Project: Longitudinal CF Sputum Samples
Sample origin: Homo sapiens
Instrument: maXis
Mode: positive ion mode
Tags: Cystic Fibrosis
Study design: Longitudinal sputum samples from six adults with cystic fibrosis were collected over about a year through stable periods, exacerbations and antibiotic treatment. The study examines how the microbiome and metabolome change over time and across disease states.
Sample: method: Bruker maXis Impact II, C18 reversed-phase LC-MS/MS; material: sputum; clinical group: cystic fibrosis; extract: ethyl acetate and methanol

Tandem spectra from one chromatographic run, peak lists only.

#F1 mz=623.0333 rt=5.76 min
strong (>30%): 623.034 282.279 539.997
medium (5-30%): 413.973 478.003 120.076 351.970 477.153 167.998 304.215 415.967 435.229 310.002 391.972 558.003 84.040 420.806 377.081 416.248 121.994 252.269 378.724

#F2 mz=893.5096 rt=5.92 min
strong (>30%): 229.153
medium (5-30%): 230.155 640.365 342.240 849.466 691.878 86.091 585.335 635.837 868.566 485.276 856.507 613.794 623.340 605.544 567.365 187.101 889.464 869.510 630.564 229.012 682.897

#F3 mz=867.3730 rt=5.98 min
strong (>30%): 453.166 454.165
medium (5-30%): 605.541 455.171 437.196 603.535
weak (<5%): 101.065 604.552 249.117 137.053 237.146 702.861 786.912 454.333 364.171 714.031 724.435 341.311 453.895 771.025 696.911 306.156

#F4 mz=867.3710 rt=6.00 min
strong (>30%): 453.167
medium (5-30%): 454.171 605.545 455.167
weak (<5%): 438.204 437.194 343.157 249.159 818.924 234.133 415.757 120.076 169.103 865.437 591.349 669.250 694.062 457.177 190.112 552.527 437.234 769.407

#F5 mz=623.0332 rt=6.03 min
strong (>30%): 540.004 437.189 623.035 438.197 331.952
medium (5-30%): 415.966 135.077 497.275 136.073 220.098 477.987 565.707 395.025 513.142 558.016 159.088 203.063 488.187 206.131 150.065 393.971 559.026

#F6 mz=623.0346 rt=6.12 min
strong (>30%): 540.005 623.032 477.983 558.028
medium (5-30%): 413.975 437.187 494.007 455.980 350.152 457.072 190.154 552.299 476.073 100.070 479.003 476.013 568.641 247.932 320.210 142.069 154.011 352.956

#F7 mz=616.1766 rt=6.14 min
strong (>30%): 616.178
medium (5-30%): 557.163 558.174
weak (<5%): 614.180 555.171 559.169 498.159 420.759 397.419 468.450 391.064 530.699 164.913 130.079 232.099 556.162 337.274 515.040 388.060 432.191 510.742 595.910

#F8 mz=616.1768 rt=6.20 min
strong (>30%): 616.175 557.162
medium (5-30%): 558.166 614.180
weak (<5%): 555.167 559.169 498.149 543.142 556.169

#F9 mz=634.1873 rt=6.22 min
strong (>30%): 616.182 617.178
medium (5-30%): 557.164 322.214 342.901 247.096 501.236 247.008 502.724 616.409 239.144 377.151 186.990 618.209 181.108 284.922 302.091 265.245 197.075 616.476 526.143 414.999

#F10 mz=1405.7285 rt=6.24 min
strong (>30%): 616.176
medium (5-30%): 617.169 801.194 618.191 1403.717 802.193 1296.069 1229.775 1072.076 1017.479 840.077 865.400 1292.313 1354.367 1379.203 1313.222
weak (<5%): 216.929 790.271 1249.031 204.082 634.184 635.205

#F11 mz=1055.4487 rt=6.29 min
strong (>30%): 616.175 617.181
medium (5-30%): 618.182 1055.446 358.171 614.188 619.182
weak (<5%): 212.101 634.211 441.282 377.228 207.099 385.240 1028.825 359.179 440.306 696.923 389.208 617.276 169.097 276.130 1012.400

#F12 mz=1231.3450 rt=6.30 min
strong (>30%): 1231.347
medium (5-30%): 615.173 616.174 1229.350 440.284
weak (<5%): 571.175 605.544 618.173 636.247 658.401 479.254 615.244 671.469 1214.336 323.960 570.170 184.077 613.140 617.177 1062.633 1228.366 814.529

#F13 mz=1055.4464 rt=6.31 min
strong (>30%): 616.172 358.170
medium (5-30%): 617.185 618.186 359.177 101.077 260.103
weak (<5%): 229.123 261.122 614.201 339.289 606.549 471.244 780.409 519.276 880.055 1027.770 212.099 847.403 129.099 634.211 361.185

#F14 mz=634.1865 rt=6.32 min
strong (>30%): 616.175 617.176
medium (5-30%): 557.162 614.186 618.182 498.142 615.183
weak (<5%): 347.653 136.067 629.920 615.391 632.169 275.123 201.123 173.061 370.201 338.014 427.010 507.436 404.098 549.832 620.388

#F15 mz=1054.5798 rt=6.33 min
strong (>30%): 358.174 616.170
medium (5-30%): 359.178 617.175 604.561 471.263 327.237 964.478 584.353 675.145 970.584 147.070 479.338 831.937 1048.564 980.914 526.319 1054.590 391.131 257.117 964.213 229.157

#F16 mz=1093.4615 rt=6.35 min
strong (>30%): 616.181 617.176
medium (5-30%): 618.172 614.185 961.311 615.163 570.349 1028.489 797.003 865.472
weak (<5%): 176.098 1054.488 827.230 908.971 979.200 1090.448 358.174 955.173 469.234 999.867 971.779 160.087

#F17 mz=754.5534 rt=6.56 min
strong (>30%): 754.547 382.274
medium (5-30%): 467.363 184.066 495.348 339.298 337.274 361.268 147.111 450.328 613.549 313.275 260.189 383.267 300.277 518.337 658.359 215.150 172.071 385.211 123.113 282.271

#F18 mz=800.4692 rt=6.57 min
strong (>30%): 282.277 184.071
medium (5-30%): 283.279 300.286 605.545 519.272 185.073 299.051 657.577 95.082 641.083 385.144 573.468 115.075 548.257 104.107 264.259 586.354 331.223 793.148 101.063 518.323

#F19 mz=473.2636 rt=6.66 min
strong (>30%): 433.232
medium (5-30%): 415.217 313.277
weak (<5%): 434.229 194.999 449.205 411.184 467.224 346.957 374.291 450.211 145.998

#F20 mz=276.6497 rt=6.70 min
strong (>30%): 184.070 104.104 216.977
medium (5-30%): 198.961 254.992 200.997 162.944 167.022 130.997 124.996 109.096 202.988 172.948 210.965 149.031 192.961 242.061 154.942 102.922 191.075 148.960 218.987

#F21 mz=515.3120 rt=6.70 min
strong (>30%): 459.247 104.101
medium (5-30%): 515.309 313.276 478.328 146.976 460.257 486.277
weak (<5%): 240.095 485.776 478.256 475.211 459.320 314.279

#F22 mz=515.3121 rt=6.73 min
strong (>30%): 459.246
medium (5-30%): 146.977 104.103 303.312 123.034 194.944 456.693 415.210
weak (<5%): 256.264 265.164 459.733 239.082 240.098 384.678 211.091 479.748 297.177 313.166 486.776 176.987 416.225 499.296

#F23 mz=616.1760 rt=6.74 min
strong (>30%): 616.175 557.164
medium (5-30%): 558.167 614.177 475.207
weak (<5%): 404.891 339.304 478.231 269.127 368.746 370.989 496.332 498.245 285.301 385.402 275.976 380.018 258.142 230.147 211.142 318.982 368.883

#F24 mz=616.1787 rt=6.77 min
strong (>30%): 616.177 557.165
medium (5-30%): 614.187 558.163
weak (<5%): 264.267 377.963 95.098 200.988 414.328 339.290 184.069 226.105 378.293 556.160 197.073 309.118 528.654 573.346 367.973 302.315 337.098 198.046

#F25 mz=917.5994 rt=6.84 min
strong (>30%): 482.359 480.308 438.297
medium (5-30%): 339.288 481.313 482.256 462.300 483.371 463.294 484.362 284.297
weak (<5%): 439.300 544.342 340.282 104.109 522.345 395.256 420.283 445.274 460.291 381.674 464.300

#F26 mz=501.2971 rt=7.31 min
strong (>30%): 461.263
medium (5-30%): 443.257 462.262 341.302 495.235
weak (<5%): 444.243 164.001 477.230 120.963 364.972 118.086 145.994

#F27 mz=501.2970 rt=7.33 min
strong (>30%): 461.262
medium (5-30%): 443.249 341.305 462.264
weak (<5%): 195.003 477.237 495.227 151.147 120.964 329.084 359.198 381.288 161.963 183.102 238.047 264.995 447.235

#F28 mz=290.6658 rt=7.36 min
strong (>30%): 184.071 104.102 216.978
medium (5-30%): 172.947 192.957 190.961 163.012 154.937 167.019 228.971 112.987 130.993 212.989 149.015 185.071 240.097 257.027 242.060 181.022 148.961 246.984 244.056

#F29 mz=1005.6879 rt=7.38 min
strong (>30%): 524.372 546.352 525.375
medium (5-30%): 104.100 366.141 571.259 185.166 184.073 962.078 481.322 524.535 547.370 510.763 547.283
weak (<5%): 688.438 341.299 817.517 526.343 611.541 693.554 168.059 526.399

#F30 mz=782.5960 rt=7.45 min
strong (>30%): 184.070
medium (5-30%): 337.266 389.305 600.507 111.113 361.268 420.328 599.490 85.078 636.831 133.103 247.248 679.301 338.270 376.201 121.096
weak (<5%): 189.013 447.334 446.365 598.603 764.956 184.107

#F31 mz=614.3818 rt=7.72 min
strong (>30%): 138.052 264.266 168.062 204.086 520.509 186.073
medium (5-30%): 139.056 265.274 502.494 126.049 144.066 252.266 503.500 521.521 282.281 239.250 137.125 453.242 522.510 440.277 366.137 564.769

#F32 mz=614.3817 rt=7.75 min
strong (>30%): 138.051 264.268 204.084 520.512 168.063
medium (5-30%): 126.049 366.137 502.503 252.266 186.071 265.268 504.509 521.510 490.492 505.510 266.275 310.337 97.098 278.181 139.055 141.034 315.078

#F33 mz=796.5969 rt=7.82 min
strong (>30%): 184.071
medium (5-30%): 607.553 655.563 657.587 608.555 656.580 605.551 341.304 185.078 267.264 654.545 124.994 655.321
weak (<5%): 338.300 273.154 315.259 606.556 150.134 418.258 184.109 536.633 97.092

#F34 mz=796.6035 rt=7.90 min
strong (>30%): 184.071
medium (5-30%): 655.569 607.566 608.559 185.077 606.549 605.551 656.569 653.553 613.555 737.533
weak (<5%): 796.604 502.220 461.269 184.132 793.607 478.227 127.154 254.207 563.155 207.995 138.053

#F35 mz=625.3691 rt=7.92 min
strong (>30%): 622.027 623.033
medium (5-30%): 264.270 616.859 265.263 341.309 497.275 439.383 325.165 623.321 138.059 343.055 205.083 605.553 312.158 337.104 300.170 116.069 493.220 177.126 191.176 588.067

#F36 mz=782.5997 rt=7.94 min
strong (>30%): 184.071
medium (5-30%): 337.277 339.292 146.978 389.307 599.502
weak (<5%): 363.283 361.270 780.438 723.481 780.543 123.113 641.596 390.311 206.197 393.290 125.090 758.455 613.833 579.524 141.161 292.136

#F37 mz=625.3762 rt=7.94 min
strong (>30%): 622.026 264.264
medium (5-30%): 623.037 536.363 622.730 93.062 243.133 460.228 151.075 540.002 520.511 121.022 307.155 366.134 532.317 187.034 288.086 175.053 352.215 252.275 398.680 282.282

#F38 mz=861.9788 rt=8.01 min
strong (>30%): 603.536 204.081 366.140 604.536 520.501
medium (5-30%): 168.060 605.550 184.070 859.527 606.558 521.521 264.265 538.526 844.602 126.051 715.283 569.212 177.114 599.527 857.706 207.126 208.001

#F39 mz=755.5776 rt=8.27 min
strong (>30%): 184.070
medium (5-30%): 613.555 337.272 339.286 389.302 614.553 146.978
weak (<5%): 615.563 86.090 697.469 135.113 167.141 617.589 365.300 611.532 551.503 124.994 425.296 217.199 340.289 187.152 185.077

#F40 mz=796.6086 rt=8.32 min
strong (>30%): 184.070
medium (5-30%): 607.562 655.556 794.593 185.072 605.546 194.997 606.547 737.603 735.532 509.272 339.295 794.630 146.978 737.536
weak (<5%): 462.326 656.566 653.550 738.537 307.247 97.082 680.359

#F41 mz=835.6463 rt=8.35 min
strong (>30%): 184.069 361.278 776.594 651.534
medium (5-30%): 652.533 387.294 653.552 747.485 207.997 509.278 652.592 778.588 264.266 695.637 353.289 474.372 389.295 337.267 736.518 420.264 746.483 577.500

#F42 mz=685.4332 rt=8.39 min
strong (>30%): 184.069 685.433
medium (5-30%): 520.411 603.436 317.665 353.265 392.779 608.393 223.120 405.199 459.339 468.308 665.485 658.232 182.087 426.350 523.528
weak (<5%): 439.218 316.269 176.117 555.339 383.157

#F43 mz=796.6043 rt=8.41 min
strong (>30%): 184.070
medium (5-30%): 607.551 794.599 655.559 796.613 737.537 605.546 738.541 735.517 656.557
weak (<5%): 653.550 606.553 608.552 185.073 591.564 737.596 589.553 146.977 792.653 162.951 339.284 421.811

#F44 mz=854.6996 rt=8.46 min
strong (>30%): 184.070
medium (5-30%): 854.700 185.072
weak (<5%): 577.522 852.689 850.692 124.997

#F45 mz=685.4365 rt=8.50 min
strong (>30%): 685.436
medium (5-30%): 184.070
weak (<5%): 496.266 609.392 665.452 123.039 98.064 164.080 343.212 177.087 384.223 419.200 683.343 231.162 279.084 389.296 131.071 125.100 211.096 608.380 319.211 483.270

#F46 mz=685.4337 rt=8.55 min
strong (>30%): 685.434
medium (5-30%): 184.070
weak (<5%): 552.337 328.160 665.466 666.495 282.016 213.013 601.300 264.268 496.271 136.114 165.054 553.336 586.419 237.108 366.157 124.997 510.814 683.458 339.293 271.154

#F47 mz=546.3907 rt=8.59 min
strong (>30%): 374.376 392.385 375.380
medium (5-30%): 119.081 472.357 393.388 546.395 98.979 95.081 155.005 528.380
weak (<5%): 109.097 161.129 263.253 331.338 79.050 93.066 377.399 133.094 139.129 473.348 461.271

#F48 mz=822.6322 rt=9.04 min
strong (>30%): 184.071
medium (5-30%): 763.560 822.629 765.574 185.076
weak (<5%): 761.531 146.978 820.622 764.560 762.539

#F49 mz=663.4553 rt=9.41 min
strong (>30%): 495.269 184.071 551.324 439.203 552.331 496.271
medium (5-30%): 608.393 607.372 185.068 383.146 230.196 137.062 401.040 145.081 372.248 263.146 407.309 384.137 660.501 282.293
weak (<5%): 207.147 251.283

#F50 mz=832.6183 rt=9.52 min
strong (>30%): 184.071
medium (5-30%): 361.273 747.503 146.977 185.075 829.695 474.371 652.594 389.365
weak (<5%): 776.601 649.529 171.112 141.091 777.554 627.541 774.593 692.606 830.691 149.044 173.129 121.096 120.964

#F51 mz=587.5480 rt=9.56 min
strong (>30%): 587.549
medium (5-30%): 529.364
weak (<5%): 123.038 104.101 175.151 408.392 585.422 167.972 285.199 184.074 313.272 443.258

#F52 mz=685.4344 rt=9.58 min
strong (>30%): 685.431
medium (5-30%): 609.395 184.070 497.290
weak (<5%): 683.440 495.324 552.330 137.059 381.144 665.463 614.450 608.390 215.157 225.072 139.072 553.386 89.058 109.058 307.168 146.977 627.422 476.013

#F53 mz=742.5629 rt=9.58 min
strong (>30%): 184.070 605.551
medium (5-30%): 603.537 146.979 339.289 601.521 683.490 742.573
weak (<5%): 185.071 604.530 97.097 265.247 308.298 538.514 95.097 482.368 559.466 602.535 127.142 180.082 308.340 658.926

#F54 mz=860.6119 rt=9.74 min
strong (>30%): 262.251 518.494 184.070 519.497
medium (5-30%): 263.251 501.482 842.599 280.262 500.483 520.492 843.603 185.075 844.597 502.514 592.433 679.576 605.576 186.066 203.109 518.434
weak (<5%): 257.268 831.468

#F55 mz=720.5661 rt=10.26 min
strong (>30%): 184.070 577.516
medium (5-30%): 164.004 578.533 124.995 679.474 185.068
weak (<5%): 718.529 239.234 321.285 255.161 149.127 565.215 603.525 142.021 561.527 579.506 372.252 409.258 718.452 699.488 109.096

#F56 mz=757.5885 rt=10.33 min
strong (>30%): 184.070
medium (5-30%): 363.289 339.294 146.977 337.275 365.300
weak (<5%): 418.301 390.306 697.486 308.299 184.126 184.157 253.064 419.264 573.491 145.988 552.511 163.141 290.290 698.467 504.356 551.499

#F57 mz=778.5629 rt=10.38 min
strong (>30%): 184.070
medium (5-30%): 389.300 164.001 356.065 774.534 733.532 418.316 361.271 355.070 387.283 193.122 392.278 488.331 737.531 775.553 95.082 109.098 434.236 499.317 636.547 385.278 637.553

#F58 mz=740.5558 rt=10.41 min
strong (>30%): 184.071 740.564
medium (5-30%): 603.527 361.274 681.480 146.979 683.502 682.515 323.184 513.288 378.275 185.082 306.280 191.177 333.165 325.135 638.458 327.228 292.272 401.293 452.309 600.505

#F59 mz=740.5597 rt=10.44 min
strong (>30%): 740.564 184.069
medium (5-30%): 603.531
weak (<5%): 361.264 588.518 445.366 185.180 475.379 685.472 681.481 185.091 223.101 173.017 237.139 419.192 149.044 149.126 182.158 161.088 181.082 283.164 109.096

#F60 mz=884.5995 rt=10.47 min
strong (>30%): 884.604
medium (5-30%): 109.095 321.300 783.508 266.104 595.232 722.885
weak (<5%): 184.074 365.157 185.073 290.994

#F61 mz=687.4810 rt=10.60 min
strong (>30%): 687.479
medium (5-30%): 516.383 195.095 406.227 259.183 515.363 122.068 522.274 405.220 587.489 349.196 499.284 495.396 383.233 250.253 163.141 685.491 173.115 184.075 235.107 385.250 270.139

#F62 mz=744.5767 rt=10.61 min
strong (>30%): 184.071
medium (5-30%): 605.549 603.534 97.100 604.552 742.570 339.293
weak (<5%): 603.579 385.290 265.252 685.518 606.552 122.090 278.144 133.095 744.581 481.247 183.058 419.300 297.123 465.334 185.070

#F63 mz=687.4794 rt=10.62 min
strong (>30%): 687.480
medium (5-30%): 515.370 406.228 195.096 493.385 309.287 405.250 494.385 685.450
weak (<5%): 184.074 97.061 617.586 613.311 405.409 552.216 177.085 307.155 147.068 516.371 405.225 517.382 173.113
